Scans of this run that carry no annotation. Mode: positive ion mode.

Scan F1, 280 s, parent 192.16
76.91:10 78.95:3 88.87:4 89.85:2 102.87:6 105.00:25 106.89:1 133.00:7 192.11:100

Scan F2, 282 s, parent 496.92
124.98:12 152.98:100 304.90:5 344.86:10 478.86:9 496.91:46

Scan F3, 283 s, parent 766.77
152.95:6 378.83:7 406.86:21 434.82:3 452.82:36 490.81:2 508.90:1 536.85:10 766.71:100

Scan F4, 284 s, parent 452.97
153.00:3 250.88:2 260.94:2 262.68:1 294.98:1 322.90:9 350.89:7 362.88:8 378.88:15 381.82:2 390.88:8 406.82:28 408.82:4 434.99:5 452.88:100

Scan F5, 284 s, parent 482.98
68.79:3 80.78:3 108.87:2 119.05:3 136.98:3 147.01:9 153.05:4 157.06:2 163.05:5 173.18:2 174.99:9 177.02:2 190.96:9 193.04:6 203.01:29 203.88:2 204.99:4 218.95:15 221.01:12 222.97:3 228.87:2 230.92:6 239.05:2 246.94:16 249.00:5 258.94:2 274.88:8 292.89:4 302.88:2 320.90:23 338.89:12 436.82:2 438.77:2 446.93:7 464.87:24 482.89:100

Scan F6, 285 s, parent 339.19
90.92:4 106.88:3 117.47:7 121.06:3 135.06:6 137.00:10 139.10:5 147.04:9 147.73:5 159.12:3 163.06:15 165.00:12 166.89:5 175.07:13 176.96:5 179.04:8 182.99:6 191.02:20 193.05:10 203.00:44 203.94:3 205.00:5 206.94:3 218.99:37 221.03:11 222.97:9 232.98:7 246.97:58 249.02:8 256.94:3 274.91:41 291.04:3 292.85:66 302.89:6 320.84:59 338.87:100

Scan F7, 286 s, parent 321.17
76.93:6 91.01:10 98.97:2 117.02:6 118.99:6 126.74:4 129.06:3 131.00:3 132.98:3 144.96:4 145.74:2 147.05:3 157.07:4 161.21:5 162.95:9 172.91:4 175.04:8 176.95:9 202.96:23 205.05:4 219.00:13 221.01:12 222.96:5 228.96:3 231.09:12 246.95:10 249.00:9 256.90:9 258.91:3 274.98:41 275.88:4 277.03:4 284.88:7 292.88:21 302.89:24 320.93:100

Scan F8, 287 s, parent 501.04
96.93:5 126.96:4 135.10:5 147.03:9 163.09:10 164.95:5 177.00:4 191.03:15 192.95:5 203.03:39 204.88:7 218.99:35 221.00:22 230.89:8 233.08:10 246.96:49 248.90:9 264.87:5 274.91:30 292.92:24 320.89:23 338.88:100 356.83:57 464.88:4 482.87:27 500.89:80

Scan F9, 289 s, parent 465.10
68.83:4 187.09:3 202.98:5 212.94:3 220.96:3 230.99:11 256.93:3 258.92:18 274.83:4 276.92:58 284.77:3 302.87:41 320.84:8 446.94:7 464.88:100

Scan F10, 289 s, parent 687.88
96.94:5 125.02:5 126.84:6 153.01:59 175.20:6 203.03:22 218.99:13 220.98:5 230.88:6 233.01:8 246.87:23 264.87:15 274.85:7 292.89:11 296.92:7 320.91:33 329.83:11 338.89:25 355.79:16 356.89:38 368.07:20 373.80:5 385.87:23 387.50:5 415.80:19 464.91:8 482.88:7 500.94:11 507.73:21 525.87:14 616.75:7 634.75:34 640.82:9 652.70:11 669.79:12 687.82:100

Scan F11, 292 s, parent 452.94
183.00:1 194.99:1 238.94:1 250.98:1 322.83:8 340.94:2 350.90:7 362.92:8 378.83:20 380.91:1 390.82:8 406.84:23 408.80:1 434.83:1 452.82:100

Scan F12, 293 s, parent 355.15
72.90:13 76.92:1 94.84:2 110.92:1 132.98:1 135.00:2 144.89:1 153.04:5 159.01:1 160.99:1 165.06:2 175.08:1 177.04:1 178.96:4 179.79:2 187.07:2 190.96:2 193.18:2 203.12:1 206.90:3 219.00:1 220.97:2 222.97:2 245.06:1 250.92:9 266.91:11 269.03:4 274.97:1 280.93:2 290.89:2 292.80:3 309.00:2 318.82:5 322.81:1 336.85:10 354.90:100

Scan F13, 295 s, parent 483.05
68.79:5 108.94:1 126.94:1 130.96:1 146.97:8 152.98:2 163.03:6 165.02:3 175.06:6 176.98:2 178.94:1 187.13:2 191.04:13 193.02:2 202.98:20 204.88:2 218.98:14 220.90:11 230.92:8 231.63:2 232.98:4 246.98:16 248.89:4 258.95:2 274.87:10 276.91:2 286.80:1 292.92:6 320.80:12 338.88:24 356.90:7 419.09:2 446.97:7 464.89:32 482.86:100

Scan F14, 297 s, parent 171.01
78.86:9 80.85:30 106.92:61 108.97:66 124.96:53 126.98:98 134.93:7 152.99:100 171.00:56

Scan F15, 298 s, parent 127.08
72.96:5 80.21:3 80.91:55 82.80:4 98.88:21 109.02:68 126.99:100

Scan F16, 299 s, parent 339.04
106.97:6 114.91:5 116.90:2 123.07:5 130.79:8 132.87:3 135.00:4 136.96:7 146.92:5 162.96:14 164.99:10 166.32:4 173.23:3 175.05:5 177.15:3 183.04:4 190.96:42 193.08:10 203.00:22 204.87:4 207.04:5 219.00:38 221.07:12 230.84:3 232.95:6 240.98:3 246.93:47 248.99:3 256.88:4 259.08:3 264.96:3 274.86:29 292.99:29 302.71:2 320.87:50 338.91:100

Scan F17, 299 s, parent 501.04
96.91:7 132.90:9 135.03:6 162.94:8 165.00:6 166.91:6 175.02:4 190.99:16 192.97:16 203.03:32 204.98:4 207.10:8 218.99:84 220.06:6 220.93:7 230.89:5 232.95:25 238.92:9 246.96:92 248.84:8 274.92:20 292.91:23 320.89:44 338.88:94 356.83:40 446.80:5 464.88:52 482.88:91 500.86:100

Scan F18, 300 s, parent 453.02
139.03:1 152.95:1 233.13:1 250.94:1 260.90:1 266.89:1 306.87:1 322.92:7 350.84:3 362.77:6 378.89:13 390.87:6 406.88:20 408.79:1 425.02:1 434.90:1 452.82:100

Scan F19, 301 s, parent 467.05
125.03:9 152.99:85 236.94:4 448.91:20 466.91:100

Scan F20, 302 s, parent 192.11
76.87:12 78.96:3 88.92:4 90.10:2 102.86:7 104.99:22 133.03:6 164.03:1 192.10:100

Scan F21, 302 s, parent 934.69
276.88:13 406.85:19 438.85:7 452.84:50 468.85:8 470.83:4 494.85:11 504.86:3 516.77:3 534.79:5 602.81:7 614.74:4 626.64:2 632.72:6 890.60:2 916.60:14 934.64:100

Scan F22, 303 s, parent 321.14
64.74:2 91.03:2 116.89:3 118.91:8 129.14:2 131.02:3 133.07:6 145.05:4 147.08:14 153.04:2 157.07:5 163.02:9 167.13:6 173.06:2 174.97:4 190.99:12 193.10:4 195.02:5 201.01:3 203.03:22 219.06:9 221.01:14 228.99:2 230.91:10 234.72:3 237.24:3 246.88:11 248.87:6 256.83:6 258.95:3 262.92:5 274.92:11 276.97:6 292.95:5 302.82:26 320.90:100

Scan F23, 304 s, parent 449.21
78.84:5 124.95:14 152.99:100 237.01:11 448.88:81

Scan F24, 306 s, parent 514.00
124.98:7 153.00:100 304.92:15 496.82:6 513.90:56

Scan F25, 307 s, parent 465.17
68.86:3 80.85:2 127.04:2 147.01:3 153.04:1 157.05:1 162.97:1 164.96:1 175.02:3 190.99:2 193.00:3 201.08:2 202.99:4 212.88:2 218.97:3 220.95:14 230.99:10 232.94:1 240.99:1 246.86:4 256.96:2 259.02:9 274.85:5 276.88:19 302.84:26 320.89:6 326.78:2 344.89:4 362.77:3 384.88:4 411.01:2 418.77:1 446.88:13 464.88:100

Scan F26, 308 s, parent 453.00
139.07:1 223.20:2 266.94:2 322.92:7 325.18:1 350.89:6 362.92:6 378.87:18 390.83:3 406.86:25 434.91:1 452.86:100

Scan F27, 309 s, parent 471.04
250.97:2 322.86:7 324.84:2 334.68:2 350.77:4 362.92:4 378.79:12 390.84:6 406.83:26 408.87:3 452.82:35 470.84:100

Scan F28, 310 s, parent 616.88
124.96:5 153.01:34 231.01:2 258.95:5 276.92:13 302.89:5 455.03:2 598.80:2 616.79:100

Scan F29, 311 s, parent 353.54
80.82:9 104.82:9 147.00:17 163.15:43 163.62:9 165.24:52 191.02:22 191.97:78 192.98:35 201.03:13 218.98:22 220.98:30 222.08:22 246.99:52 247.94:43 274.90:100 275.94:9 306.86:74 308.01:83 334.77:13 335.95:48

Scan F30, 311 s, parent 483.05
80.89:1 130.92:1 147.02:3 152.88:1 162.94:2 174.94:2 176.99:1 191.04:9 192.94:1 203.03:13 206.97:2 218.99:19 220.93:8 231.04:4 232.95:6 246.92:19 248.91:2 254.87:1 256.99:2 274.91:6 276.93:5 292.90:6 302.73:2 308.16:3 320.90:15 338.88:19 354.21:2 422.89:2 446.88:3 464.84:30 482.94:100

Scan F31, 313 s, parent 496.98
109.00:2 124.95:4 146.95:4 152.99:46 163.10:3 167.05:2 175.09:7 191.01:8 192.99:5 203.02:5 204.94:3 219.02:11 232.92:4 246.98:19 274.95:13 289.14:3 292.83:3 306.87:5 316.81:3 334.89:6 352.94:35 358.74:2 460.96:4 472.92:2 478.97:8 496.85:100

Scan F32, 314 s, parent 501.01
80.81:1 135.06:1 147.08:2 164.98:2 166.97:4 175.04:2 178.91:1 190.98:4 192.95:2 195.02:3 203.02:10 204.98:3 218.40:1 218.99:12 221.05:2 228.96:1 231.10:3 232.92:1 239.04:1 246.92:13 248.93:2 274.89:6 292.86:5 302.86:1 320.89:10 338.87:24 356.87:6 464.85:6 482.93:9 500.87:100

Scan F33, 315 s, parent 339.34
64.95:4 77.04:5 107.03:5 117.05:8 119.03:7 120.99:9 123.00:5 131.11:5 135.01:10 137.02:21 144.98:12 146.95:25 150.98:4 162.98:32 164.99:10 167.03:16 175.07:5 191.06:24 192.89:18 194.92:8 203.00:56 205.04:11 206.95:4 218.99:76 221.04:16 222.94:6 228.97:5 231.04:17 232.88:12 246.91:68 248.94:6 274.86:51 291.05:7 292.89:82 302.89:13 320.87:100

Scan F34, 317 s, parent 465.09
68.88:5 146.98:2 175.09:3 191.05:1 193.04:2 203.02:9 218.93:3 220.97:14 230.91:5 246.93:3 248.91:3 274.94:4 292.89:2 302.81:2 320.87:19 446.88:31 464.88:100

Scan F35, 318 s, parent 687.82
203.02:11 219.00:10 246.97:10 274.95:7 292.90:16 320.85:15 338.86:30 356.87:14 464.88:13 482.93:12 500.90:100 687.88:66

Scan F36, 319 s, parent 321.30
76.83:7 88.82:5 90.96:8 119.14:12 130.96:4 135.00:4 145.01:13 146.97:27 149.05:7 159.13:8 163.07:12 165.01:8 175.02:9 177.11:4 184.86:6 191.02:9 192.93:4 203.04:59 219.02:18 221.03:22 223.05:7 228.96:4 230.94:18 246.95:20 247.52:4 248.99:31 257.02:13 258.89:4 260.88:4 265.08:6 274.88:23 284.74:15 292.99:23 302.83:20 312.09:7 320.96:100

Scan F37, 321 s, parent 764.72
456.93:4 472.91:4 485.02:4 500.83:10 512.88:8 528.95:7 556.73:11 558.80:5 574.84:4 602.73:84 620.75:7 746.73:3 764.70:100

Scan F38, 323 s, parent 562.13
98.80:3 229.01:3 257.03:3 258.82:3 274.83:5 284.87:4 302.90:49 303.96:4 324.91:5 328.96:4 338.82:3 340.86:10 358.75:4 388.96:3 402.24:3 411.09:5 454.78:3 456.83:6 469.92:2 474.76:3 484.56:2 490.56:2 522.62:2 527.06:3 528.80:5 531.70:6 540.76:2 543.83:4 552.78:6 561.84:100

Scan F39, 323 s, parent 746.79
428.83:5 472.80:7 500.76:10 502.93:4 512.71:7 528.84:8 556.80:9 558.81:6 584.73:6 602.73:56 620.74:100 698.82:9 728.68:14 746.70:63

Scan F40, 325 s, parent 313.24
114.98:13 115.78:1 124.94:1 139.03:8 139.87:3 141.08:6 149.96:8 150.99:17 151.93:2 152.97:3 168.10:7 168.95:2 173.16:2 179.03:9 193.05:2 196.12:5 197.10:8 207.01:10 210.98:1 213.06:3 220.99:3 224.01:4 225.04:9 235.06:6 238.91:2 241.98:5 251.90:3 252.97:26 266.95:2 269.91:3 279.95:4 280.94:17 281.76:1 294.92:5 297.90:2 312.91:100

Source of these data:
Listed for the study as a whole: Phyllanthus emblica, Terminalia bellirica, Terminalia chebula
Instrument: Sciex QTRAP 6500
Study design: Global LC-MS/MS profiling of the constituent metabolites of Triphala, an Ayurvedic herbal formulation made from three dried fruit extracts. The design is descriptive profiling of the formulation, with no comparison groups.
Method: positive mode, IDA EMS-EPI, QTRAP 6500
Material: Triphala herbal formulation (dried fruit extract mixture)
Extract: methanol
Dataset: Global LC-MS/MS based metabolomic profiling of Triphala
MassIVE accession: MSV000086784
